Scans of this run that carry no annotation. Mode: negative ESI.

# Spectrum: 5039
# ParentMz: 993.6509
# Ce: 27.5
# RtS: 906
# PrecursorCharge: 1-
m/z | RA
--- | ---
797.656 | 18
685.843 | 5
180.974 | 7
112.987 | 100
91.974 | 23
//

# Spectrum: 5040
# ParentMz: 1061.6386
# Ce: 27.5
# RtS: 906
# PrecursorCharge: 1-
m/z | RA
--- | ---
960.391 | 8
797.647 | 8
479.287 | 6
324.992 | 7
271.702 | 7
244.770 | 6
180.975 | 7
112.987 | 100
91.977 | 31
74.002 | 6
//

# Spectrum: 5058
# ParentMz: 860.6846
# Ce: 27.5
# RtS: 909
m/z | RA
--- | ---
800.662 | 51
462.354 | 7
311.297 | 9
309.280 | 100
283.265 | 36
281.250 | 33
210.210 | 7
172.978 | 7
168.044 | 20
91.978 | 17
91.972 | 12
78.959 | 6
63.062 | 7
//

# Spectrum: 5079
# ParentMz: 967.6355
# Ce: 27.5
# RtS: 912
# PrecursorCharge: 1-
m/z | RA
--- | ---
771.640 | 18
180.976 | 5
112.987 | 100
91.978 | 6
//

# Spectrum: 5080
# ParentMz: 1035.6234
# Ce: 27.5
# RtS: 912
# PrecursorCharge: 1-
m/z | RA
--- | ---
771.640 | 4
180.974 | 7
112.987 | 100
91.975 | 14
//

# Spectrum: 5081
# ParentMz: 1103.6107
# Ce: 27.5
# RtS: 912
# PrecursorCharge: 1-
m/z | RA
--- | ---
293.175 | 8
248.962 | 17
237.110 | 8
236.107 | 24
221.156 | 20
220.148 | 6
180.974 | 17
112.987 | 100
91.978 | 11
91.972 | 7
//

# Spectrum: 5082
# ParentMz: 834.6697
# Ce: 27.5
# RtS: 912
m/z | RA
--- | ---
774.648 | 31
508.340 | 5
283.264 | 100
168.044 | 11
91.975 | 5
//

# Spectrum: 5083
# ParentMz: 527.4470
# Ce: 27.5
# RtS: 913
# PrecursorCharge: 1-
m/z | RA
--- | ---
527.447 | 100
188.145 | 1
91.975 | 5
//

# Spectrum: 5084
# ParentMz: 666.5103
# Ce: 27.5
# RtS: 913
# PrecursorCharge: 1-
m/z | RA
--- | ---
652.962 | 12
512.149 | 10
400.759 | 8
377.210 | 14
288.293 | 30
241.218 | 100
152.997 | 47
150.988 | 8
141.111 | 7
91.974 | 52
78.959 | 18
51.968 | 6
//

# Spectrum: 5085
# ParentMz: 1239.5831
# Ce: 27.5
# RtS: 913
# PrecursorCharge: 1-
m/z | RA
--- | ---
998.807 | 12
548.113 | 10
248.961 | 34
180.974 | 26
129.912 | 9
112.987 | 100
91.977 | 61
//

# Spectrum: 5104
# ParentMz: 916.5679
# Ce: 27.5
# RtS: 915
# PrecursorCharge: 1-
m/z | RA
--- | ---
780.586 | 63
724.446 | 26
547.176 | 22
303.233 | 100
161.125 | 21
129.977 | 27
91.974 | 99
//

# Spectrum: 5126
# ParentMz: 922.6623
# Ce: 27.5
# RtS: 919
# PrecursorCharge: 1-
m/z | RA
--- | ---
610.096 | 9
144.957 | 7
112.987 | 100
91.976 | 25
67.916 | 7
//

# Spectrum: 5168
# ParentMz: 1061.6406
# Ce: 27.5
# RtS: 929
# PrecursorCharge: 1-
m/z | RA
--- | ---
690.466 | 6
392.048 | 5
199.766 | 5
182.095 | 5
180.974 | 8
112.987 | 100
91.975 | 20
//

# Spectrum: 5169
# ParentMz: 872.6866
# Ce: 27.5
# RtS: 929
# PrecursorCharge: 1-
m/z | RA
--- | ---
798.665 | 13
446.113 | 7
438.135 | 6
358.118 | 6
347.705 | 6
329.249 | 19
168.044 | 10
91.979 | 12
91.973 | 16
89.025 | 100
61.988 | 7
//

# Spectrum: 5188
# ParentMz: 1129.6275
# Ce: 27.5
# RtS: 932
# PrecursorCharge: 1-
m/z | RA
--- | ---
596.316 | 5
248.960 | 10
180.975 | 11
168.049 | 5
112.987 | 100
91.979 | 15
91.972 | 13
//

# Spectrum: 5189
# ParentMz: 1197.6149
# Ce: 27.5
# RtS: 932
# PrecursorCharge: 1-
m/z | RA
--- | ---
1086.727 | 11
703.909 | 10
695.529 | 9
644.581 | 9
436.972 | 8
248.961 | 25
231.024 | 9
180.973 | 17
112.987 | 100
100.867 | 8
91.980 | 14
91.974 | 50
//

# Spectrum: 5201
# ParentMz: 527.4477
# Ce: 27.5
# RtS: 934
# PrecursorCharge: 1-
m/z | RA
--- | ---
527.447 | 100
91.978 | 1
91.973 | 1
//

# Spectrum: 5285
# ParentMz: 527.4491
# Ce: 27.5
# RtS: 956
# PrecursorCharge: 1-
m/z | RA
--- | ---
527.448 | 100
120.063 | 4
112.110 | 4
107.002 | 4
91.973 | 9
//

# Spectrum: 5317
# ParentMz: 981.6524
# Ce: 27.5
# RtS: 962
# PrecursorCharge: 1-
m/z | RA
--- | ---
785.653 | 17
180.975 | 5
112.987 | 100
//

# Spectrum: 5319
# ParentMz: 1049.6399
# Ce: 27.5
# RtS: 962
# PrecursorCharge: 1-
m/z | RA
--- | ---
785.665 | 4
180.975 | 7
112.987 | 100
91.974 | 13
//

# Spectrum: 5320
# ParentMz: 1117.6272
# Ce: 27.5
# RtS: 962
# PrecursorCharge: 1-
m/z | RA
--- | ---
248.961 | 15
180.975 | 15
112.987 | 100
91.980 | 5
91.974 | 14
//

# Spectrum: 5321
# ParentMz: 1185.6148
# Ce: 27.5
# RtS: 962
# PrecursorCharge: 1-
m/z | RA
--- | ---
1081.953 | 5
857.927 | 4
359.116 | 4
301.260 | 4
286.890 | 4
269.762 | 4
248.960 | 19
180.974 | 18
112.987 | 100
91.974 | 22
//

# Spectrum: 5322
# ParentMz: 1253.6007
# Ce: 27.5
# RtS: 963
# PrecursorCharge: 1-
m/z | RA
--- | ---
709.195 | 6
455.307 | 6
378.151 | 6
316.946 | 11
248.961 | 47
180.974 | 26
112.987 | 100
91.973 | 21
//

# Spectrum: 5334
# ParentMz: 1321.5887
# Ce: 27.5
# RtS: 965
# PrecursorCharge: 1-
m/z | RA
--- | ---
1261.201 | 13
1005.030 | 11
792.602 | 12
670.907 | 12
248.960 | 48
192.867 | 10
180.974 | 28
141.095 | 11
112.987 | 100
100.058 | 10
94.044 | 9
91.979 | 39
91.972 | 36
//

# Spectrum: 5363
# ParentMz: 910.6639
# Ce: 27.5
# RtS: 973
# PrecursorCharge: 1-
m/z | RA
--- | ---
845.802 | 16
734.261 | 17
514.601 | 15
112.987 | 100
91.977 | 46
//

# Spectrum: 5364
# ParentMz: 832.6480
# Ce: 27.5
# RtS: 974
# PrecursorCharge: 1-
m/z | RA
--- | ---
772.634 | 11
709.155 | 7
546.394 | 9
528.380 | 8
303.233 | 100
259.241 | 7
182.824 | 6
91.974 | 26
78.959 | 7
72.940 | 5
//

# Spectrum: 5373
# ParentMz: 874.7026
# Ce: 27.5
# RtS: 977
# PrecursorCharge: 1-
m/z | RA
--- | ---
764.355 | 37
666.647 | 50
422.400 | 60
312.042 | 32
284.160 | 28
216.987 | 30
119.036 | 63
113.026 | 47
101.026 | 71
91.979 | 34
91.972 | 69
89.025 | 100
71.014 | 80
//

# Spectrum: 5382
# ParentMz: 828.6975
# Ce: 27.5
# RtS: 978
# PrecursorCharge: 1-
m/z | RA
--- | ---
711.626 | 34
613.252 | 31
476.848 | 35
440.876 | 33
422.401 | 54
136.965 | 26
132.852 | 35
119.036 | 71
113.026 | 40
101.026 | 66
91.978 | 67
91.973 | 55
89.025 | 100
71.014 | 66
59.014 | 94
//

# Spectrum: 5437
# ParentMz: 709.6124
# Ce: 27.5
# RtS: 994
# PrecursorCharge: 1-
m/z | RA
--- | ---
543.926 | 7
510.314 | 6
265.703 | 5
242.035 | 6
119.880 | 5
91.977 | 25
61.988 | 100
//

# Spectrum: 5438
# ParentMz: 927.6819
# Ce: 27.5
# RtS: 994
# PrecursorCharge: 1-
m/z | RA
--- | ---
887.702 | 13
799.669 | 21
750.953 | 10
593.506 | 11
583.565 | 11
582.034 | 12
391.099 | 14
307.888 | 11
112.987 | 100
100.917 | 12
91.973 | 32
//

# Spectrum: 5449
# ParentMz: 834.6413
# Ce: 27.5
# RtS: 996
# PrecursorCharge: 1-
m/z | RA
--- | ---
761.965 | 21
671.625 | 25
583.718 | 21
566.690 | 21
357.278 | 32
319.900 | 20
318.382 | 17
303.233 | 100
230.954 | 18
213.187 | 19
111.883 | 19
103.905 | 17
91.976 | 84
//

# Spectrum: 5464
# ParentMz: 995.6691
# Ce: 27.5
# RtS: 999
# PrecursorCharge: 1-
m/z | RA
--- | ---
911.424 | 5
799.669 | 14
317.715 | 4
224.975 | 4
171.191 | 4
112.987 | 100
91.977 | 18
//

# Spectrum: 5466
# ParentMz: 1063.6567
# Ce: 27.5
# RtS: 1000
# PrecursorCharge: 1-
m/z | RA
--- | ---
419.192 | 5
386.124 | 5
271.719 | 5
180.975 | 11
130.825 | 4
112.987 | 100
91.974 | 25
//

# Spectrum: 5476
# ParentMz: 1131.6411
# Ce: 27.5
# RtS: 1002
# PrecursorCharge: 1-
m/z | RA
--- | ---
248.961 | 14
180.974 | 17
112.987 | 100
91.977 | 13
91.971 | 4
//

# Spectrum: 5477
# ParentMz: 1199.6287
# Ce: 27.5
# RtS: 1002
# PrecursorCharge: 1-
m/z | RA
--- | ---
775.699 | 5
749.027 | 4
316.948 | 4
248.983 | 5
248.961 | 21
180.974 | 19
112.987 | 100
91.978 | 19
91.972 | 10
//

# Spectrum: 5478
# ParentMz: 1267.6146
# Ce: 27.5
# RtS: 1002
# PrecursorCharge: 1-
m/z | RA
--- | ---
921.126 | 7
682.225 | 6
500.420 | 7
446.769 | 6
333.385 | 6
317.178 | 6
248.961 | 42
193.209 | 6
180.974 | 22
145.870 | 6
131.110 | 6
112.987 | 100
91.978 | 11
91.972 | 12
//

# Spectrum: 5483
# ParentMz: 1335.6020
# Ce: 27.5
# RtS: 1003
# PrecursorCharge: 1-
m/z | RA
--- | ---
693.257 | 14
377.064 | 14
316.946 | 14
306.353 | 13
248.960 | 66
180.974 | 20
115.973 | 10
113.847 | 11
112.987 | 100
//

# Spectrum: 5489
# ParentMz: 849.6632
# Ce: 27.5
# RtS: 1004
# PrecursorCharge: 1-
m/z | RA
--- | ---
799.672 | 100
323.973 | 8
168.044 | 45
93.874 | 7
91.976 | 48
//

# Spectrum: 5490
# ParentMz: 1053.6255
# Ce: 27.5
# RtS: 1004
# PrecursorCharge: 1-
m/z | RA
--- | ---
747.609 | 15
747.464 | 20
474.838 | 18
248.793 | 14
155.173 | 14
138.967 | 14
118.074 | 13
112.987 | 27
102.958 | 100
91.974 | 82
78.985 | 12
//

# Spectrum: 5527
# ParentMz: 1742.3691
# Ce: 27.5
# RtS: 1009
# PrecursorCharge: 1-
m/z | RA
--- | ---
833.065 | 15
812.550 | 13
800.671 | 45
799.670 | 100
786.211 | 15
753.445 | 13
524.537 | 14
352.962 | 13
308.706 | 12
172.935 | 8
137.264 | 7
136.434 | 8
//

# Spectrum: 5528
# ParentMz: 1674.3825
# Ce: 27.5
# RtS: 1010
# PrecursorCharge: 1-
m/z | RA
--- | ---
1077.027 | 5
799.670 | 100
168.044 | 7
//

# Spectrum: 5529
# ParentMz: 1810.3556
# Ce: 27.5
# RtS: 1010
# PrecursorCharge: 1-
m/z | RA
--- | ---
1360.356 | 26
800.675 | 54
799.662 | 100
235.289 | 18
235.265 | 20
158.789 | 15
150.600 | 14
136.600 | 14
//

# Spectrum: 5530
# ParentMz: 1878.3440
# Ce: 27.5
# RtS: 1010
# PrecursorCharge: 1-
m/z | RA
--- | ---
1185.865 | 55
967.357 | 49
800.667 | 71
799.675 | 100
717.147 | 47
577.478 | 45
557.338 | 51
553.566 | 42
351.349 | 38
253.958 | 40
180.974 | 64
167.048 | 32
//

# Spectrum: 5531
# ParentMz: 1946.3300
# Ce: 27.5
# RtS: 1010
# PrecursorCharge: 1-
m/z | RA
--- | ---
800.665 | 49
799.674 | 100
678.624 | 36
355.458 | 30
354.930 | 31
329.284 | 30
298.923 | 28
290.386 | 30
248.960 | 81
246.116 | 28
209.966 | 23
183.432 | 24
180.974 | 69
//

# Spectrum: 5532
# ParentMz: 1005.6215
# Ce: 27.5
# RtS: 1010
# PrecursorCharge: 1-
m/z | RA
--- | ---
701.817 | 11
592.397 | 13
477.252 | 12
443.933 | 12
406.850 | 12
291.930 | 11
235.756 | 12
187.807 | 12
130.882 | 10
91.977 | 100
//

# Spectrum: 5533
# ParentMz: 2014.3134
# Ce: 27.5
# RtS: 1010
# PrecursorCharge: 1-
m/z | RA
--- | ---
799.680 | 60
658.989 | 40
637.928 | 42
577.033 | 45
455.094 | 43
264.164 | 32
248.960 | 100
235.231 | 30
203.441 | 34
191.938 | 28
180.974 | 44
//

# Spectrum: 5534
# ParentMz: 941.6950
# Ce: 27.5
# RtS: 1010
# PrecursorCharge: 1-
m/z | RA
--- | ---
799.673 | 40
795.898 | 14
726.412 | 15
642.502 | 17
550.919 | 15
172.011 | 14
155.962 | 14
127.003 | 100
113.138 | 14
91.975 | 59
89.018 | 15
70.943 | 11
//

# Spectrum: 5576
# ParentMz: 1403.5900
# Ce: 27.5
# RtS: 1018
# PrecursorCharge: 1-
m/z | RA
--- | ---
1362.149 | 29
1052.201 | 28
982.506 | 28
752.121 | 28
384.334 | 25
383.175 | 25
316.198 | 28
248.961 | 100
180.975 | 47
160.953 | 20
130.047 | 25
112.987 | 92
//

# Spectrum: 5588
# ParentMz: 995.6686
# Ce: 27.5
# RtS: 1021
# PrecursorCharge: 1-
m/z | RA
--- | ---
953.898 | 6
918.505 | 5
799.673 | 20
168.045 | 5
112.987 | 100
91.979 | 5
91.974 | 17
80.027 | 5
//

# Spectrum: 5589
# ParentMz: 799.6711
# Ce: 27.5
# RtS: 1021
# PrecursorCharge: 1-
m/z | RA
--- | ---
799.671 | 100
525.312 | 7
454.233 | 6
399.466 | 6
307.934 | 7
279.756 | 6
168.044 | 89
91.978 | 23
91.972 | 11
90.988 | 6
78.959 | 28
55.897 | 5
//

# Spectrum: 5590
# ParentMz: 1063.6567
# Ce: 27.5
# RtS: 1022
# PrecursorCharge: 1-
m/z | RA
--- | ---
626.783 | 6
526.435 | 5
355.800 | 6
247.018 | 5
180.974 | 6
112.987 | 100
91.978 | 15
91.972 | 12
//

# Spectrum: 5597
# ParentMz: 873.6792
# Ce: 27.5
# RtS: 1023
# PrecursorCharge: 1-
m/z | RA
--- | ---
519.681 | 7
498.168 | 7
131.114 | 7
91.976 | 39
69.092 | 6
66.985 | 6
61.988 | 100
//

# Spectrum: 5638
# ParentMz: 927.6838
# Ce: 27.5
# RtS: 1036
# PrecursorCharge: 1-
m/z | RA
--- | ---
853.704 | 13
812.163 | 16
760.150 | 13
555.860 | 12
461.242 | 12
327.756 | 12
112.987 | 100
91.976 | 61
//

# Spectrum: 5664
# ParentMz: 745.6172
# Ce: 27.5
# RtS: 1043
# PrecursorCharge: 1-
m/z | RA
--- | ---
745.615 | 100
377.726 | 1
272.118 | 1
259.144 | 1
91.973 | 1
88.000 | 1
//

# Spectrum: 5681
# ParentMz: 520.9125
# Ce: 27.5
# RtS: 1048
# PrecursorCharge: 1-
m/z | RA
--- | ---
318.025 | 53
194.896 | 51
171.815 | 44
128.165 | 52
112.987 | 57
108.078 | 54
91.976 | 100
//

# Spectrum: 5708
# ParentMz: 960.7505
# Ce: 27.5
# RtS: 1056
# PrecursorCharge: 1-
m/z | RA
--- | ---
960.742 | 14
674.510 | 9
512.727 | 4
375.228 | 6
303.233 | 100
259.243 | 5
230.943 | 4
91.978 | 9
91.972 | 6
//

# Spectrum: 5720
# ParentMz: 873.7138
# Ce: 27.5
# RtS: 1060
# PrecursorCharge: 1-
m/z | RA
--- | ---
813.687 | 100
643.219 | 12
605.673 | 12
501.380 | 11
280.192 | 10
242.280 | 10
224.799 | 11
168.044 | 50
91.979 | 22
91.973 | 36
//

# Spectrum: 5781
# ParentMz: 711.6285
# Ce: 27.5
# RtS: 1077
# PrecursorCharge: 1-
m/z | RA
--- | ---
314.829 | 4
91.974 | 13
61.988 | 100
//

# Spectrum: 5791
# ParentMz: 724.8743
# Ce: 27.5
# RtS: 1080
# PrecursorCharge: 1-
m/z | RA
--- | ---
279.109 | 30
221.139 | 30
206.888 | 32
206.141 | 29
162.822 | 31
105.001 | 28
104.012 | 37
91.977 | 100
//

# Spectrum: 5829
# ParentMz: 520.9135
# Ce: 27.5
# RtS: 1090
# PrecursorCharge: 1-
m/z | RA
--- | ---
115.282 | 37
112.987 | 100
112.775 | 37
109.493 | 40
91.974 | 98
//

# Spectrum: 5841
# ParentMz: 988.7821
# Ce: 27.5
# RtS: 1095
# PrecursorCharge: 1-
m/z | RA
--- | ---
604.567 | 14
414.705 | 11
408.275 | 10
331.264 | 100
326.905 | 10
188.847 | 10
91.978 | 35
91.972 | 23
//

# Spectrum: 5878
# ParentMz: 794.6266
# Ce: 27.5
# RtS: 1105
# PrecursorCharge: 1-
m/z | RA
--- | ---
794.622 | 14
787.762 | 6
779.598 | 100
773.349 | 5
764.575 | 16
538.229 | 6
413.416 | 5
241.219 | 5
219.067 | 27
91.979 | 8
91.973 | 12
66.896 | 4
//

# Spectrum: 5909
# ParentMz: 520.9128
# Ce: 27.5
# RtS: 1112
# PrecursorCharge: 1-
m/z | RA
--- | ---
153.277 | 41
147.979 | 39
112.988 | 100
101.680 | 41
91.975 | 96
83.792 | 34
71.825 | 31
56.693 | 32
//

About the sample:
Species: Mus musculus
Instrument: Thermo Q Exactive Orbitrap
Sample: treatment: dimethyl fumarate; medium: high-fat diet; material: blood plasma; chromatography: Reversed phase; Thermo Acclaim C30 (150 x 2.1mm,3um); sample source: Plasma
Dataset: Diet modulates the protective effects of dimethyl fumarate mediated by the immunometabolic neutrophil receptor HCA2 - Lipidomics
